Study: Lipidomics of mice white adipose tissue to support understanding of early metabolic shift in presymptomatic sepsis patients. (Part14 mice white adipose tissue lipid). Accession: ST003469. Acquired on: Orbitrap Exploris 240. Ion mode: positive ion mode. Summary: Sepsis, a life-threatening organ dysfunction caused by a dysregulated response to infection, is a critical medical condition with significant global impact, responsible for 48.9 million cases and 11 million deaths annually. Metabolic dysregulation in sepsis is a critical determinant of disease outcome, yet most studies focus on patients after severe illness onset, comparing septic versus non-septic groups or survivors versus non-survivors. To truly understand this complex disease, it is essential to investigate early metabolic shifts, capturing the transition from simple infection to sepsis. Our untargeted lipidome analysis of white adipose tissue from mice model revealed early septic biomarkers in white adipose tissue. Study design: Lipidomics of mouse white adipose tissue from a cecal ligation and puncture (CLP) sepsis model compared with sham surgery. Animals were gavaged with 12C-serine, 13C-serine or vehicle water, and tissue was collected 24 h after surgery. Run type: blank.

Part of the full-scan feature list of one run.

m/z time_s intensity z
854.209 211 8.1e4 1
604.456 212 5.5e4 -
721.209 212 8.0e4 -
682.516 212 7.0e4 -
592.420 212 6.3e4 -
1007.724 212 5.2e4 -
681.495 213 7.1e4 -
720.540 214 1.1e5 -
643.151 214 7.6e4 -
637.468 214 7.6e4 -
566.176 215 1.1e5 1
682.180 215 1.1e5 -
753.064 215 7.1e4 -
681.997 215 5.1e4 -
574.433 216 6.3e4 -
505.390 216 5.6e4 -
1101.818 216 5.0e4 -
869.648 216 5.0e4 -
852.230 216 4.9e4 1
1071.793 217 6.1e4 -
604.791 217 5.7e4 3
340.394 218 4.9e4 -
721.543 218 4.7e4 -
1072.295 219 6.1e4 -
312.326 220 1.1e5 -
898.169 220 7.4e4 -
762.179 221 8.9e4 -
763.181 221 7.6e4 -
566.176 223 7.7e4 -
549.149 223 5.3e4 -
549.416 224 8.7e4 -
701.527 224 1.3e5 -
759.233 224 1.2e5 -
615.455 224 9.2e4 2
995.233 224 8.8e4 -
571.429 224 8.7e4 2
593.443 224 7.8e4 2
527.404 224 7.1e4 -
729.225 224 5.2e4 -
725.522 224 5.2e4 -
758.276 225 1.8e5 1
744.262 225 1.4e5 1
667.176 225 1.3e5 1
685.186 225 8.3e4 -
535.335 225 7.7e4 -
1013.751 225 7.6e4 1
1100.812 225 7.1e4 2
1006.719 225 6.6e4 -
301.148 225 5.2e4 -
447.118 225 4.9e4 -
631.895 225 4.8e4 -
640.536 225 4.7e4 -
723.143 226 1.4e5 1
681.845 226 1.1e5 -
739.887 226 9.2e4 3
686.187 226 7.9e4 -
662.498 226 7.9e4 3
1043.274 226 6.9e4 2
687.187 226 6.6e4 -
604.456 226 5.7e4 -
315.093 226 5.0e4 -
1068.647 226 4.7e4 -
759.569 226 1.3e5 -
985.231 226 7.4e4 2
624.138 226 6.7e4 3
521.829 226 6.5e4 -
764.179 226 5.3e4 -
491.374 226 4.9e4 -
720.875 227 1.1e5 -
637.971 227 5.7e4 -
760.238 227 4.7e4 -
726.023 227 4.7e4 -
701.193 228 1.0e5 -
341.353 228 1.0e5 -
806.243 228 8.1e4 1
612.162 232 1.1e5 1
759.903 232 8.4e4 -
779.251 236 9.8e4 -
360.324 236 4.9e4 -
964.710 238 4.8e4 -
1159.357 238 5.1e4 -
492.405 242 9.0e4 -
441.297 243 5.6e4 -
852.230 246 1.2e5 1
398.400 246 4.8e4 -
419.316 247 8.3e4 -
549.150 249 1.7e5 1
519.139 249 1.1e5 -
798.599 250 9.1e4 -
520.139 250 6.9e4 -
760.237 250 5.2e4 -
778.584 252 1.0e5 -
852.230 255 6.8e4 1
672.130 260 9.1e4 1
281.051 261 6.2e4 -
617.466 261 5.8e4 -
654.210 261 5.6e4 1
299.062 262 2.2e5 1
817.609 263 1.1e5 -
798.932 263 5.6e4 -
